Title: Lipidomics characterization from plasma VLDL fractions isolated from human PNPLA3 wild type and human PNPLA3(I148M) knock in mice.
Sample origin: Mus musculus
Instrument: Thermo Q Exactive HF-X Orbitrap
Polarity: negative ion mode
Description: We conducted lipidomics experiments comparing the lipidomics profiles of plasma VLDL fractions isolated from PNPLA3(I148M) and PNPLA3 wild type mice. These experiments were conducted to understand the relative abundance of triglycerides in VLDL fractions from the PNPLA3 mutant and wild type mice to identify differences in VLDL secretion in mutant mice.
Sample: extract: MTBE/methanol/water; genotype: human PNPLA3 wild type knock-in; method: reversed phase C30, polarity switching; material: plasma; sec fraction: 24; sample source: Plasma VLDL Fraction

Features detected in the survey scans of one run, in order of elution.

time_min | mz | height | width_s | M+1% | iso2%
12.17 | 576.8824 | 1.1e5 | 9 | - | -
12.17 | 687.5440 | 1.0e5 | 9 | 56 | -
12.17 | 652.8286 | 9.1e4 | 23 | - | -
12.17 | 640.8104 | 8.8e4 | 27 | - | -
12.17 | 840.5330 | 6.6e4 | 10 | - | -
12.17 | 600.9195 | 6.4e4 | 8 | - | -
12.19 | 606.8491 | 2.3e5 | 19 | - | -
12.19 | 248.9374 | 1.7e5 | 20 | - | -
12.19 | 212.6461 | 8.5e4 | 10 | - | -
12.19 | 1054.5244 | 6.9e4 | 9 | - | -
12.20 | 986.5370 | 1.8e5 | 13 | 49 | -
12.20 | 753.5430 | 1.7e5 | 8 | - | -
12.20 | 534.9302 | 1.4e5 | 25 | - | -
12.20 | 624.8590 | 1.3e5 | 15 | - | -
12.20 | 212.8916 | 7.6e4 | 6 | - | -
12.22 | 230.0414 | 7.6e4 | 26 | - | -
12.23 | 454.9009 | 1.5e5 | 20 | - | -
12.23 | 770.9621 | 1.5e5 | 21 | - | -
12.23 | 208.0724 | 1.2e5 | 59 | - | -
12.23 | 602.8533 | 1.1e5 | 62 | - | -
12.23 | 249.1182 | 1.1e5 | 50 | - | -
12.23 | 790.5395 | 1.1e5 | 10 | - | -
12.23 | 325.1843 | 8.3e4 | 18 | - | -
12.23 | 455.4112 | 7.8e4 | 19 | - | -
12.23 | 353.9547 | 5.9e4 | 9 | - | -
12.25 | 522.9099 | 2.6e5 | 17 | - | -
12.25 | 570.8253 | 1.5e5 | 18 | - | -
12.25 | 620.7993 | 1.1e5 | 12 | - | -
12.25 | 397.3689 | 9.4e4 | 45 | - | -
12.25 | 488.8621 | 8.8e4 | 16 | - | -
12.25 | 467.4475 | 8.7e4 | 15 | - | -
12.25 | 727.6007 | 8.5e4 | 20 | - | -
12.26 | 584.8408 | 2.4e5 | 17 | - | -
12.28 | 474.9074 | 1.6e5 | 19 | - | -
12.28 | 600.8542 | 1.2e5 | 13 | - | -
12.28 | 436.9783 | 7.0e4 | 18 | - | -
12.29 | 548.8828 | 2.2e5 | 17 | - | -
12.29 | 480.9607 | 2.1e5 | 18 | 34 | -
12.29 | 572.8223 | 2.0e5 | 16 | - | -
12.29 | 534.8671 | 1.9e5 | 17 | - | -
12.29 | 424.9338 | 1.3e5 | 17 | - | -
12.29 | 422.9365 | 1.3e5 | 20 | - | -
12.29 | 496.9732 | 8.0e4 | 7 | - | -
12.30 | 460.8918 | 2.3e5 | 16 | - | -
12.30 | 574.8195 | 1.9e5 | 17 | - | -
12.30 | 526.8168 | 1.5e5 | 16 | - | -
12.30 | 553.8806 | 1.5e5 | 22 | - | -
12.30 | 209.1542 | 1.1e5 | 19 | - | -
12.30 | 542.8310 | 1.1e5 | 18 | - | -
12.30 | 469.9454 | 1.1e5 | 16 | - | -
12.30 | 1025.2550 | 1.1e5 | 4 | - | -
12.30 | 537.8675 | 1.0e5 | 16 | - | -
12.30 | 1027.2538 | 9.8e4 | 5 | - | -
12.30 | 250.1600 | 9.8e4 | 86 | - | -
12.30 | 438.9494 | 8.0e4 | 15 | - | -
12.30 | 554.8497 | 7.9e4 | 11 | - | -
12.30 | 794.9529 | 6.3e4 | 5 | - | -
12.32 | 367.1351 | 2.4e5 | 9 | - | -
12.32 | 781.6331 | 2.2e5 | 9 | - | -
12.32 | 443.1514 | 1.9e5 | 17 | - | -
12.32 | 590.8323 | 1.9e5 | 18 | - | -
12.32 | 496.8503 | 1.4e5 | 18 | - | -
12.32 | 357.0776 | 1.4e5 | 12 | - | -
12.32 | 558.8680 | 1.2e5 | 16 | - | -
12.32 | 722.6179 | 1.1e5 | 6 | 68 | -
12.32 | 399.1502 | 1.1e5 | 19 | - | -
12.32 | 236.1055 | 1.0e5 | 21 | - | -
12.32 | 541.8619 | 1.0e5 | 16 | - | -
12.32 | 301.0765 | 9.5e4 | 10 | - | -
12.32 | 357.1523 | 9.2e4 | 9 | - | -
12.32 | 576.8159 | 9.0e4 | 19 | - | -
12.32 | 524.9072 | 7.9e4 | 11 | - | -
12.33 | 342.0534 | 2.3e5 | 7 | - | -
12.33 | 455.1517 | 2.3e5 | 8 | - | -
12.33 | 747.6126 | 1.9e5 | 10 | - | -
12.33 | 414.1245 | 1.9e5 | 8 | - | -
12.33 | 300.0816 | 1.8e5 | 10 | - | -
12.33 | 267.0679 | 1.8e5 | 15 | - | -
12.33 | 328.9040 | 1.8e5 | 8 | - | -
12.33 | 386.1300 | 1.6e5 | 9 | - | -
12.33 | 507.2077 | 1.5e5 | 20 | - | -
12.33 | 224.9459 | 1.5e5 | 20 | - | -
12.33 | 400.1086 | 1.5e5 | 10 | - | -
12.33 | 204.9701 | 1.4e5 | 6 | - | -
12.33 | 485.1621 | 1.2e5 | 11 | - | -
12.33 | 356.1443 | 1.2e5 | 7 | - | -
12.33 | 346.9974 | 1.1e5 | 19 | - | -
12.33 | 701.5852 | 1.1e5 | 20 | - | -
12.33 | 327.0926 | 1.1e5 | 9 | - | -
12.33 | 772.9586 | 1.1e5 | 57 | - | -
12.33 | 384.1142 | 1.1e5 | 8 | - | -
12.33 | 280.0899 | 9.2e4 | 29 | - | -
12.33 | 436.9522 | 8.1e4 | 12 | - | -
12.33 | 237.0756 | 7.0e4 | 14 | - | -
12.33 | 555.4986 | 6.9e4 | 10 | - | -
12.33 | 520.8896 | 6.7e4 | 11 | - | -
12.33 | 769.5733 | 6.6e4 | 5 | - | -
12.33 | 351.0794 | 6.5e4 | 7 | - | -
12.33 | 421.1088 | 5.8e4 | 4 | - | -
12.35 | 490.8586 | 2.5e5 | 19 | - | -
